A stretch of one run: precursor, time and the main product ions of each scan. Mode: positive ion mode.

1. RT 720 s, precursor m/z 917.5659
211.0892 217
226.9498 556
228.9612 231
362.9284 310
394.2592 226
407.8060 236
430.8347 236
442.8672 226
465.2382 236
474.9040 221
503.2376 315
535.2386 236
551.2805 226
579.2511 364
579.2733 379
580.2648 404
633.2671 221
635.2763 261
639.2825 443
640.2819 256
649.4987 374
653.3373 226
790.0165 315
885.5501 236
901.5445 280
913.7784 295
914.6251 359
917.5796 999

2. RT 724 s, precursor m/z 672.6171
158.9639 120
164.1194 93
196.9512 93
224.9525 85
226.9497 196
235.1400 81
242.9279 80
257.1036 145
264.0948 95
267.0853 103
333.2375 155
353.1754 80
360.2211 105
361.2137 87
418.2741 95
420.3036 85
430.9290 142
470.8531 89
544.4178 107
605.3444 83
634.9161 81
642.1431 85
668.8376 95
669.4893 144
669.5985 128
669.6478 194
670.5984 277
672.6237 999

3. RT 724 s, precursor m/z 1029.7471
158.9633 150
162.0935 95
226.9505 363
229.0878 108
243.0985 102
268.9490 97
287.0892 110
294.9422 110
309.0457 91
314.1187 93
321.0312 93
333.0999 97
362.9339 181
406.2281 95
430.9139 108
454.8227 93
488.7879 106
494.5692 108
633.4977 93
770.8484 93
858.6815 110
896.8210 102
917.6386 102
969.7413 104
970.7241 126
1027.7087 108
1027.8126 120
1029.7521 999

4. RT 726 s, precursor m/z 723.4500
135.1279 32
145.0974 30
156.0365 32
205.1143 30
222.1846 31
226.9512 43
281.1275 41
328.2132 32
331.1877 38
366.1578 138
368.1532 57
399.2299 31
559.2551 37
587.2885 32
633.3024 69
634.3029 31
658.5969 66
659.6160 61
678.4498 32
685.4342 999
686.4390 450
686.5206 39
687.4373 131
703.4520 37
719.5500 41
721.4764 85
721.5667 35
723.4557 106

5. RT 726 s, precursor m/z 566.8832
158.9638 338
215.8112 76
226.9524 931
235.1306 96
236.1327 77
254.2824 71
254.8934 73
256.2679 76
294.9399 323
295.9476 105
350.0700 76
362.9268 999
364.9412 69
365.0705 69
430.9144 480
431.9251 130
431.9670 74
495.4277 69
498.8899 71
521.5820 73
525.4229 84
527.4047 73
532.8787 86
549.5654 89
563.4668 97
564.4664 89
564.6039 125
565.3683 71

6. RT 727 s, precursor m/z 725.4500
122.9927 20
226.9466 50
289.1565 20
303.1919 26
330.2538 26
366.1474 31
368.1583 32
398.1472 44
540.9075 21
560.2737 26
658.6064 54
659.6107 20
685.3469 21
685.4336 999
686.4373 512
687.4352 204
688.4385 32
721.4871 28
723.4566 23

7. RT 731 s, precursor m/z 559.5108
149.0520 102
152.0771 54
164.9208 53
207.0984 53
213.9236 49
216.9207 49
217.0878 55
218.9274 51
226.9590 129
230.9046 63
230.9257 54
247.1334 51
275.1662 49
277.2169 63
284.9044 50
284.9313 64
330.8327 58
333.2771 55
369.9657 74
447.9004 49
449.1951 54
484.1475 55
515.3914 56
524.3492 50
526.2879 56
557.4224 80
557.4817 85
559.5145 999

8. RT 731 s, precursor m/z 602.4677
90.9769 79
116.0704 97
121.1018 79
122.0960 91
136.1140 97
176.0759 91
213.0367 100
226.9489 398
250.2532 97
275.1893 81
290.2573 77
294.9394 138
296.9516 97
362.9225 148
374.2661 491
375.2759 124
388.8477 81
409.3062 77
421.1556 102
430.9117 77
466.9523 91
527.9466 126
534.8284 89
599.3989 81
599.6036 83
599.8717 89
600.4310 130
602.4731 999

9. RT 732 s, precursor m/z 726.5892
181.0518 22
202.1578 24
252.9682 24
282.2868 25
320.8633 22
331.1803 24
331.2057 26
338.2076 26
366.1524 51
367.2794 26
385.8864 23
390.2642 38
397.1649 22
412.8532 23
421.9001 23
584.2781 34
584.6101 22
658.6138 77
659.6160 51
670.1243 25
683.4255 26
685.4344 999
685.6088 24
686.4376 462
687.4484 168
688.4372 40
689.9918 34
724.6867 46

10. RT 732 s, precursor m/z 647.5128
158.9633 118
177.1254 316
207.0993 999
226.9518 255
235.1304 161
284.3003 128
304.2728 584
305.2776 148
319.2232 464
320.2342 126
321.2434 242
346.2710 235
362.9295 118
372.2389 115
374.8900 115
376.2531 189
390.2610 644
391.2646 279
447.3800 435
448.3948 117
477.3577 118
519.3646 328
601.5172 133
602.5432 124
632.6393 157
644.5283 122
644.5967 135
647.5133 446

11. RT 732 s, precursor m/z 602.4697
116.0701 157
117.0731 91
123.1164 82
158.1221 91
158.9650 169
159.9669 91
226.9506 207
227.9494 83
231.1317 74
252.1967 93
294.9477 100
295.2122 108
352.3418 78
362.9264 154
374.2663 999
375.2716 214
395.8970 78
430.9135 155
451.2599 93
498.8927 118
586.0841 102
598.7614 99
598.8782 85
599.3837 165
599.4434 80
599.5967 76
599.8722 83
602.4738 809

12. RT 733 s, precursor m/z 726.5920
132.0718 28
200.9656 25
226.9506 29
265.2701 25
273.1036 42
273.1826 33
292.1902 26
330.3409 26
366.1537 29
367.1591 37
368.1556 28
372.1974 30
399.1763 40
557.5591 24
590.4382 30
592.8103 37
658.6199 108
659.6127 30
659.6374 28
660.6075 24
685.4344 999
686.4387 450
687.4374 158
688.4341 24
723.4321 41
723.4499 35
723.4639 45
724.4612 31

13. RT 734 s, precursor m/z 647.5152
149.0997 179
166.0972 311
177.1247 552
207.0994 468
208.1035 216
226.9541 334
235.1341 350
263.1619 229
292.2391 220
304.2760 615
305.2820 170
319.2285 496
320.2312 382
321.2393 541
322.2421 270
362.9253 283
390.2623 252
447.3810 705
448.3840 315
475.4007 186
519.3697 475
520.3678 190
563.3499 186
601.5198 289
644.5147 188
645.4602 244
645.5125 166
647.5208 999

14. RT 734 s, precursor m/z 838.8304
158.9634 230
175.1213 62
226.9514 999
228.9522 71
229.0094 67
291.1995 168
294.9504 62
309.2096 64
362.9232 185
364.9282 68
383.2911 64
397.1494 64
430.4712 61
430.9142 286
498.9001 69
501.0167 68
547.4776 64
566.8882 219
567.8844 111
572.4039 64
585.4771 105
587.4484 62
633.5051 83
634.8785 90
702.8661 216
703.0529 61
770.8502 100
806.6606 64

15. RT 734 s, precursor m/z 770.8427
78.0786 93
158.9659 162
205.0975 91
226.9516 999
227.9527 98
228.9618 75
291.1840 83
294.9436 119
295.0891 91
362.9250 340
364.9263 75
374.2776 73
390.2701 80
430.9089 244
432.9193 75
433.3252 75
477.3186 76
498.9011 277
566.8898 187
586.9517 71
634.5140 98
634.8765 260
692.8184 85
702.4679 76
702.8649 152
727.3848 101
767.6982 71
768.6845 83

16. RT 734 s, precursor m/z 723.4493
142.9170 39
226.9514 82
229.1208 38
235.1277 50
258.1610 40
266.2434 40
302.1855 48
304.2049 43
330.1806 50
331.1964 67
332.1993 41
366.1530 130
367.1556 47
368.1513 55
398.1516 45
400.1536 41
437.1826 39
575.4172 39
617.2129 38
658.6036 68
659.6218 45
685.4346 999
686.4379 318
687.4413 61
719.5209 44
720.5739 42
721.4644 43
723.4507 55

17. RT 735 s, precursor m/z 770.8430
158.9646 218
218.9189 69
226.9514 999
243.9586 71
294.9418 87
346.2672 77
362.9263 196
415.3116 66
430.9182 246
494.5570 63
498.8991 323
520.4326 62
566.8886 228
567.8822 77
568.8915 88
585.1564 69
614.5206 64
633.4985 73
634.5071 95
634.8784 105
636.9885 64
702.0423 62
702.8607 99
751.5215 62
764.2990 70
766.0772 69
767.4960 88
768.9334 63

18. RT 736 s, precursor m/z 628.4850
116.0673 115
138.0528 82
193.0960 82
226.9535 133
264.1269 107
270.9828 107
278.9927 82
284.3001 107
284.9078 90
314.2733 90
362.2809 90
362.9286 92
374.2632 999
376.2380 92
381.1970 96
390.2600 90
440.6891 115
465.0190 115
515.4773 105
580.8339 86
586.4113 84
587.2406 98
588.9781 92
594.4343 88
624.6964 94
625.6345 121
626.6130 94
628.4928 662

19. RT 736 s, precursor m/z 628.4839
98.0616 113
109.0971 106
116.0707 201
120.0475 181
149.1311 111
158.9784 106
226.9504 181
227.9556 140
284.3067 111
297.9917 102
298.3182 102
312.3074 99
319.2190 108
335.0707 106
341.3700 140
347.3197 122
357.1396 99
374.2675 899
375.2662 595
381.2057 111
399.2340 122
420.8868 129
488.8753 172
512.3459 111
556.8585 111
598.4003 104
626.4736 163
628.4905 999

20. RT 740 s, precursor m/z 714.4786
94.9375 73
136.0353 79
136.0538 79
149.0772 82
150.0881 98
158.9633 82
290.2340 66
306.2113 67
330.2289 67
345.8345 69
346.2715 670
347.2718 127
360.2485 101
361.2547 290
362.9340 95
372.2496 171
373.2477 109
389.2637 73
390.1862 68
390.2613 999
391.2656 200
392.2716 122
393.2458 93
406.2459 92
583.8919 71
646.5076 348
647.5030 111
672.5530 80

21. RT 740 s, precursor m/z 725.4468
111.0119 50
169.0462 42
205.9307 44
214.1569 45
226.9459 51
227.9626 41
303.1590 58
329.1692 93
330.1787 56
331.1869 164
353.1769 47
366.1533 228
367.1610 88
368.1550 57
395.1610 59
398.1547 45
400.1410 77
411.1489 41
413.1681 68
430.9237 53
522.5940 43
658.6055 128
677.4474 68
685.4342 999
686.4329 210
687.4466 129
721.4863 58
723.4607 126

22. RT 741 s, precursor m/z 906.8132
158.9629 177
190.2061 101
226.9515 999
227.9570 84
283.2713 101
294.9460 80
302.9845 84
335.1479 84
341.2199 86
362.8757 84
362.9272 189
366.8950 88
390.2784 93
430.9155 320
432.9280 82
450.1930 97
484.5908 97
498.9045 229
566.9025 153
633.5256 128
634.4403 107
634.8693 391
702.8550 233
770.8273 273
770.8714 210
789.1381 90
838.8283 128
904.5324 124

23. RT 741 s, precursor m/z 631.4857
158.9638 726
200.9968 98
207.1008 100
221.2012 98
226.9517 999
235.2012 105
248.1518 105
260.1349 113
264.2748 117
294.9396 96
305.2440 100
306.2566 102
326.8812 98
362.9279 444
363.9433 100
375.2707 131
378.3628 98
430.9119 404
449.1929 133
498.9038 183
504.4399 109
566.9321 102
609.0869 111
618.6064 149
628.4888 247
628.8979 102
629.4897 189
631.4915 719

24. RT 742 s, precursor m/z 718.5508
136.0365 28
346.2714 292
347.2754 72
361.2591 42
372.2523 86
373.2548 32
390.2633 999
391.2666 247
392.2699 51
718.5605 515

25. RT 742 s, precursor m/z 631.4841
88.0266 94
158.9639 401
222.1138 88
226.9527 735
227.9446 97
235.1370 90
237.0790 88
239.1520 104
280.0879 92
282.2805 88
289.0045 83
294.9392 94
362.9288 699
377.2717 85
421.3000 85
430.9102 364
449.1847 248
479.3604 85
498.9016 149
585.5450 97
599.3707 99
627.6955 117
628.4800 121
629.3887 113
629.4899 108
629.5329 92
629.6367 86
631.4881 999

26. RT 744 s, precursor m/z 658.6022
149.0830 597
151.0918 420
158.9616 766
164.1091 392
184.8855 392
194.1152 401
228.9431 588
248.1703 392
252.8861 476
255.0779 420
277.1740 448
304.1909 411
317.2779 476
330.8438 430
338.2788 626
360.2461 821
361.2556 999
362.2567 691
362.9064 588
390.2603 626
392.2975 401
406.2761 542
460.3913 420
461.2159 467
463.3898 401
522.8057 401
574.2576 467
625.3236 411

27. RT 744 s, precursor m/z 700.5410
158.9630 274
164.0301 97
204.1608 104
226.9527 599
227.9504 133
294.9390 136
346.2707 550
348.2888 153
362.9258 368
370.2782 99
371.6715 97
372.2515 109
374.2707 194
375.2720 138
390.2676 332
392.2699 114
414.2526 182
430.9132 518
431.9208 95
449.1796 112
498.8984 211
566.8848 175
633.4907 104
638.5438 381
640.5505 179
657.5612 107
698.9991 97
700.5510 999

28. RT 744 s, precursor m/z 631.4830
116.0867 95
158.9650 325
159.9619 79
183.1792 95
226.9500 663
227.9595 100
251.0128 86
252.1113 82
290.2033 91
294.9382 118
303.2163 93
313.2764 184
321.2344 155
323.2423 89
354.8792 91
362.9262 550
374.2813 82
375.2446 184
403.0571 104
430.9166 543
450.1866 88
456.8494 84
498.9006 145
566.8820 209
628.8972 104
629.3964 113
629.5537 80
631.4875 999

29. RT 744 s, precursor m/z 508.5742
198.9982 68
226.9452 59
242.2706 54
254.2489 52
254.2815 62
256.2649 104
256.2907 64
257.1035 69
262.8186 55
304.9898 55
336.7892 64
361.7963 61
371.1596 83
374.9208 57
375.2137 61
409.3065 55
416.1437 57
422.1825 62
464.5238 64
466.4926 55
475.3160 73
493.5117 65
498.9027 79
504.3231 69
505.3337 54
505.4322 62
506.5596 69
508.5808 999

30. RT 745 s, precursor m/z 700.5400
81.1114 65
150.0637 62
158.9644 266
207.9549 60
226.9512 573
227.9485 61
346.2733 263
362.9295 196
370.2769 76
372.2501 83
374.2651 278
375.2580 79
388.2897 71
390.2685 72
391.2627 141
414.2683 83
415.2675 61
430.9164 469
498.8948 110
566.8881 119
613.4346 83
634.8719 105
638.5438 358
639.5527 122
656.5609 179
657.5553 85
698.4950 62
700.5494 999

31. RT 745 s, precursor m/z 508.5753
177.0653 74
192.1184 72
226.9508 61
237.2260 69
239.9560 67
256.2715 96
256.3039 141
285.3350 85
287.8147 75
305.3307 77
312.0797 69
372.1511 61
382.9329 64
428.7224 67
438.7781 74
442.9486 62
475.3077 62
483.3907 72
492.5221 67
505.3161 153
505.3496 61
505.5085 64
505.5565 72
506.4851 61
506.5656 142
506.7981 58
506.9370 59
508.5774 999

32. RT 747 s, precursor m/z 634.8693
90.9763 82
121.9929 102
158.9644 472
161.1246 73
198.2187 102
221.1184 82
226.9516 999
250.2564 80
251.2622 80
264.2678 75
277.2473 104
283.2646 73
294.9371 212
343.1823 73
362.9274 742
363.0130 131
363.9287 194
430.9151 493
467.5211 76
498.9053 199
499.2324 88
510.5646 95
555.3531 100
566.8809 85
618.6219 160
619.6152 116
632.4883 257
632.5718 76

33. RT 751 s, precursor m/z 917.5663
158.9659 245
226.9479 656
242.9180 225
243.9299 255
264.1306 215
294.9320 255
320.3255 220
362.9219 338
363.9154 215
465.2331 240
479.2284 264
503.2318 304
507.8188 230
521.2493 318
552.2622 377
565.2288 367
565.2665 416
566.2347 269
579.2563 455
580.2617 838
607.2430 798
608.2521 255
639.2663 656
640.2653 387
702.8441 250
797.5485 240
885.5242 436
917.5737 999

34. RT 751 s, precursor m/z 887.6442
158.9628 72
199.9630 79
204.9613 73
226.1695 75
226.9470 252
227.9513 86
243.9340 79
251.2308 75
299.1201 73
362.9217 178
427.4244 77
429.2244 75
430.9068 133
447.2474 84
494.5526 87
502.8571 73
514.8892 73
518.3317 80
561.4037 87
566.9006 82
579.2509 80
585.8896 72
603.0626 79
608.2545 77
622.3392 77
776.5121 136
880.8053 73
887.6456 999

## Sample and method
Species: Cyanobacteria
MS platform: maXis
Preparation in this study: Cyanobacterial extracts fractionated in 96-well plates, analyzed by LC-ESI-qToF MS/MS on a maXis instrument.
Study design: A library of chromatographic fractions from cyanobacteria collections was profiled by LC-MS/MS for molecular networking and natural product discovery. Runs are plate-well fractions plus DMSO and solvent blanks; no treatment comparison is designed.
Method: LC-ESI-qToF MS/MS, maXis
Title: Cyanobacteria
